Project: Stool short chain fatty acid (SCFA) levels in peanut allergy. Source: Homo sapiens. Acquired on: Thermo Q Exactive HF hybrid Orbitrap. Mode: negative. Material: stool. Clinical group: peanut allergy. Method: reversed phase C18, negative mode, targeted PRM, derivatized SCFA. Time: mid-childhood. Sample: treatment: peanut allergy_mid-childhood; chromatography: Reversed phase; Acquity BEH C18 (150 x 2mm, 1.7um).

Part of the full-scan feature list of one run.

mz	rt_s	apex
187.060	610	7.6e3
309.116	610	7.6e3
341.160	610	7.4e3
301.057	610	1.5e4
367.146	610	1.1e4
227.128	610	7.1e3
392.869	610	7.4e3
317.108	610	6.4e3
323.106	610	6.6e3
371.106	610	6.2e3
389.891	610	6.1e3
215.164	611	1.7e4
162.911	611	8.3e3
181.931	611	6.3e3
165.054	611	2.1e4
267.143	611	1.8e4
464.878	611	9.2e3
255.033	611	8.7e3
443.095	611	7.0e3
169.050	611	6.9e3
315.833	611	6.8e3
266.994	612	6.0e3
169.086	612	9.9e3
444.891	612	8.8e3
388.891	612	8.0e3
159.981	612	7.5e3
249.015	612	6.8e3
271.191	612	1.3e4
383.133	612	1.1e4
393.099	612	6.5e3
459.884	612	6.1e3
382.861	612	6.4e3
393.141	612	6.2e3
269.052	613	1.3e4
285.134	613	7.7e3
228.960	613	7.3e3
237.076	613	7.2e3
283.137	613	6.9e3
316.887	613	6.8e3
175.886	613	6.8e3
174.913	613	1.6e4
417.082	613	1.1e4
180.929	613	8.9e3
209.012	613	7.2e3
394.138	613	6.8e3
187.941	613	6.8e3
404.843	613	6.1e3
292.987	613	7.6e3
185.081	613	7.6e3
441.126	613	7.3e3
342.947	613	6.3e3
234.157	613	6.1e3
203.056	613	9.2e3
285.080	613	7.3e3
187.873	613	6.9e3
321.153	613	6.5e3
495.098	614	2.5e4
420.156	614	2.4e4
205.086	614	9.8e3
263.889	614	8.5e3
361.165	614	7.6e3
399.178	614	7.3e3
315.144	614	2.7e4
480.271	614	1.1e4
373.149	614	6.7e3
397.078	614	1.8e4
445.083	614	1.1e4
161.034	615	1.7e4
287.186	615	1.3e4
461.122	615	9.2e3
286.970	615	6.8e3
485.069	615	6.6e3
338.191	615	1.5e4
449.122	615	1.5e4
428.114	615	1.4e4
196.945	615	1.4e4
381.114	615	1.1e4
200.128	615	1.0e4
358.112	615	8.4e3
443.105	615	8.1e3
159.101	615	6.8e3
450.118	615	1.1e4
237.955	615	7.7e3
243.956	615	7.3e3
227.128	615	6.9e3
325.079	615	6.0e3
463.138	615	1.4e4
425.096	615	1.4e4
411.133	615	9.0e3
336.855	615	8.2e3
371.106	615	8.1e3
314.168	615	7.9e3
178.814	615	7.8e3
337.202	615	7.6e3
248.890	615	6.0e3
217.962	616	1.8e4
187.133	616	1.5e4
417.111	616	1.3e4
316.891	616	1.1e4
223.901	616	1.0e4
360.857	616	8.8e3
381.088	616	8.4e3
398.886	616	8.3e3
435.123	616	7.9e3
387.876	616	7.5e3
314.923	616	6.6e3
361.202	616	1.2e4
315.833	616	7.9e3
163.940	616	7.5e3
401.122	616	7.5e3
199.097	616	7.2e3
318.092	616	1.9e4
174.996	616	1.6e4
395.129	616	1.2e4
181.016	616	8.9e3
294.985	616	8.3e3
329.170	616	7.4e3
162.018	616	6.8e3
319.888	616	6.4e3
285.170	617	1.9e4
491.086	617	1.3e4
323.150	617	1.0e4
235.990	617	8.2e3
370.141	617	6.1e3
305.081	617	2.8e4
460.086	617	1.5e4
388.878	617	7.7e3
253.903	617	6.9e3
315.073	617	9.5e3
320.903	617	9.1e3
323.115	618	1.5e4
342.146	618	7.6e3
321.134	618	8.2e3
174.001	618	7.7e3
240.126	618	6.9e3
488.080	618	1.8e4
174.915	618	1.3e4
283.137	618	8.2e3
437.070	619	1.6e4
180.929	619	9.1e3
381.114	619	8.6e3
255.160	619	7.4e3
259.155	619	7.4e3
292.987	619	7.0e3
322.904	619	6.5e3
210.064	619	6.3e3
358.141	619	2.3e4
281.137	619	1.7e4
359.171	619	1.5e4
414.153	619	1.2e4
482.140	619	9.1e3
342.947	619	7.5e3
339.908	619	7.2e3
239.128	619	6.5e3
316.896	619	7.6e3
437.275	619	6.8e3
184.895	619	6.8e3
254.905	619	6.3e3
283.101	620	2.4e4
341.195	620	9.0e3
477.106	620	7.4e3
359.133	620	6.1e3
455.122	620	2.4e4
425.125	620	1.0e4
386.172	620	9.4e3
457.119	620	7.7e3
187.873	620	6.9e3
354.146	620	6.7e3
174.996	621	1.5e4
327.217	621	9.9e3
292.870	621	9.4e3
313.175	621	9.3e3
261.919	621	8.8e3
159.101	621	8.6e3
253.144	621	8.4e3
219.949	621	8.3e3
168.919	621	7.2e3
385.938	621	6.5e3
315.160	621	1.9e4
439.140	621	6.9e3
353.142	621	2.6e4
361.165	621	1.2e4
265.030	621	7.0e3
215.051	621	1.8e4
339.181	621	1.4e4
241.105	621	6.4e3
373.149	621	6.0e3
174.997	622	8.6e3
432.865	622	8.2e3
261.188	622	6.3e3
215.164	622	2.1e4
217.144	622	8.6e3
379.079	623	1.5e4
175.060	623	6.6e3
449.122	623	6.1e3
227.128	623	7.1e3
255.033	623	7.8e3
459.884	623	7.7e3
342.872	623	6.8e3
423.182	623	1.4e4
